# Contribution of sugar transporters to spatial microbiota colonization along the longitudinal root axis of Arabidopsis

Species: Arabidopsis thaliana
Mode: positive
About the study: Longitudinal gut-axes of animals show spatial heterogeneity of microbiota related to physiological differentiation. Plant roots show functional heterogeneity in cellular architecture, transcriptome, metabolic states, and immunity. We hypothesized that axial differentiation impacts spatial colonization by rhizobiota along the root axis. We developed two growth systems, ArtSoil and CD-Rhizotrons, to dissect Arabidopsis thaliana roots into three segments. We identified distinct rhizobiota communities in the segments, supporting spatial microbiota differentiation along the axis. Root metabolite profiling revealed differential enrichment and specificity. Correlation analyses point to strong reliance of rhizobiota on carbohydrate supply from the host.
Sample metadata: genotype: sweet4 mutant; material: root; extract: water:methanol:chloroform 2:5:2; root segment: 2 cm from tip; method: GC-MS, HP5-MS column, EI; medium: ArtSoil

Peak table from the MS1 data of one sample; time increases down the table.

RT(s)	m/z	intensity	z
1171	128.1	3.6e3	-
1171	219.1	3.1e3	-
1171	373.1	2.5e3	-
1171	273.1	2.1e3	1
1171	157.0	1.9e3	-
1171	258.0	1.8e3	-
1171	355.2	2.3e3	-
1171	99.9	1.8e3	-
1174	315.0	2.3e3	-
1175	117.0	4.4e3	-
1175	132.0	2.9e3	-
1175	397.3	2.5e3	1
1175	145.0	1.9e3	-
1176	361.2	3.6e3	-
1180	204.1	9.9e3	-
1180	205.1	2.5e3	-
1186	129.1	8.4e3	-
1186	201.0	2.0e3	-
1197	85.1	3.5e3	-
1197	114.0	2.0e3	-
1197	269.0	1.8e3	-
1198	215.1	1.8e4	-
1198	347.2	1.5e4	1
1198	247.1	1.4e4	1
1198	69.0	1.3e4	-
1198	232.1	1.2e4	-
1198	293.1	1.1e4	1
1198	241.1	1.1e4	-
1198	190.1	1.1e4	-
1198	183.0	1.0e4	1
1198	435.2	1.0e4	-
1198	101.0	9.4e3	-
1198	317.1	8.9e3	-
1198	227.1	8.8e3	-
1198	145.0	8.7e3	-
1198	199.0	8.3e3	1
1198	163.1	8.1e3	1
1198	81.0	8.1e3	-
1198	142.0	8.0e3	-
1198	177.0	7.5e3	-
1198	113.0	7.5e3	-
1198	109.0	6.9e3	-
1198	173.0	6.9e3	-
1198	89.0	6.8e3	1
1198	116.0	6.7e3	-
1198	141.0	6.6e3	-
1198	292.1	6.5e3	-
1198	255.1	6.3e3	-
1198	115.0	6.2e3	-
1198	102.1	6.0e3	-
1198	201.1	5.9e3	-
1198	318.1	5.6e3	-
1198	303.1	5.4e3	-
1198	153.0	4.8e3	-
1198	202.0	4.5e3	-
1198	139.0	4.4e3	-
1198	161.0	4.1e3	-
1198	304.1	3.9e3	-
1198	228.1	3.8e3	-
1198	151.0	3.6e3	-
1198	83.0	3.5e3	-
1198	185.0	3.4e3	1
1198	277.1	3.1e3	-
1198	167.0	3.1e3	-
1198	87.0	3.1e3	-
1198	275.1	3.0e3	1
1198	67.0	3.0e3	-
1198	128.0	2.8e3	-
1198	467.2	2.7e3	1
1198	278.1	2.1e3	-
1198	154.0	2.0e3	-
1198	235.0	1.9e3	-
1198	450.2	1.5e4	-
1198	306.1	1.3e4	-
1198	295.1	1.1e4	1
1198	233.1	1.0e4	-
1198	175.0	7.3e3	1
1198	307.1	6.7e3	1
1198	289.1	6.1e3	1
1198	156.0	5.3e3	-
1198	242.1	4.9e3	-
1198	267.0	4.9e3	1
1198	265.0	4.9e3	-
1198	369.1	4.8e3	-
1198	181.0	4.2e3	-
1198	187.0	3.8e3	-
1198	463.2	3.8e3	-
1198	464.2	3.7e3	-
1198	327.0	3.5e3	-
1198	234.0	3.5e3	-
1198	335.1	3.4e3	1
1198	343.0	3.4e3	-
1198	373.1	3.2e3	-
1198	99.0	3.2e3	-
1198	433.1	3.2e3	1
1198	359.1	3.1e3	-
1198	263.1	3.1e3	-
1198	111.0	2.8e3	-
1198	374.1	2.7e3	-
1198	256.1	2.6e3	-
1198	505.1	2.5e3	1
1198	377.1	2.4e3	-
1198	465.2	2.4e3	-
1198	370.1	2.1e3	-
1198	61.0	2.0e3	-
1198	341.0	8.4e3	1
1198	503.1	6.9e3	1
1198	436.2	6.3e3	-
1198	401.0	3.8e3	1
1198	279.1	3.3e3	-
1198	324.9	2.5e3	1
1198	178.0	2.1e3	-
1198	88.0	2.0e3	-
1198	415.0	4.3e3	1
1199	197.0	6.2e3	1
1201	239.2	1.7e4	1
1201	201.1	8.4e3	1
1201	329.2	4.5e3	1
1201	213.1	4.4e3	1
1201	111.1	4.2e3	-
1201	83.0	3.8e3	-
1201	71.1	3.8e3	-
1201	247.1	3.7e3	1
1201	97.0	3.5e3	-
1201	98.0	3.0e3	-
1201	95.0	2.7e3	-
1201	139.0	2.6e3	-
1201	159.0	2.5e3	-
1201	70.0	2.4e3	-
1201	112.1	2.4e3	-
1201	84.0	2.3e3	-
1201	172.0	1.8e3	-
1201	82.0	1.8e3	-
1201	313.2	5.7e3	1
1201	145.0	3.5e3	-
1201	417.2	5.8e3	-
1201	418.2	2.9e3	-
1206	159.0	4.8e3	1
1206	228.1	2.3e3	-
1206	83.1	5.6e3	-
1206	213.1	5.1e3	1
1206	70.1	4.3e3	-
1206	145.1	4.1e3	-
1206	98.1	3.8e3	-
1206	143.0	3.8e3	-
1206	247.1	3.6e3	1
1206	169.0	3.4e3	-
1206	113.1	3.2e3	-
1206	112.1	3.1e3	-
1206	231.1	3.1e3	-
1206	157.0	2.9e3	-
1206	84.1	2.9e3	-
1206	81.0	2.8e3	-
1206	91.0	2.8e3	-
1206	109.0	2.6e3	-
1206	172.0	2.5e3	-
1206	215.1	2.3e3	-
1206	170.0	2.1e3	-
1206	201.1	1.0e4	1
1206	129.0	8.5e3	-
1206	313.2	8.4e3	1
1206	111.1	7.6e3	-
1206	329.3	7.6e3	1
1206	117.0	7.5e3	-
1206	71.1	6.2e3	-
1206	97.1	4.9e3	-
1206	85.1	4.1e3	-
1206	96.0	3.6e3	-
1206	139.1	3.4e3	-
1206	173.0	2.8e3	-
1206	246.1	2.7e3	-
1206	82.0	2.4e3	-
1206	123.0	2.2e3	-
1206	72.0	2.0e3	-
1206	171.0	2.0e3	-
1207	132.0	4.8e3	-
1207	95.1	3.9e3	-
1207	156.0	3.2e3	-
1207	229.1	3.0e3	-
1207	99.1	2.8e3	-
1207	67.0	2.7e3	-
1207	386.2	2.3e3	1
1207	469.4	2.2e3	1
1207	297.2	2.2e3	-
1207	204.1	1.1e4	-
1207	205.0	3.6e3	-
1207	296.1	1.8e3	-
1207	185.1	5.8e3	1
1207	367.3	2.0e3	-
1211	203.1	3.8e3	-
1217	206.1	1.8e3	-
1217	204.1	1.2e4	-
1217	361.2	5.4e3	1
1218	205.1	3.8e3	-
1220	221.1	2.7e3	-
1221	96.0	2.5e3	-
1234	112.1	1.3e4	-
1234	71.1	8.7e3	-
1234	143.0	5.2e3	-
1234	84.0	4.5e3	-
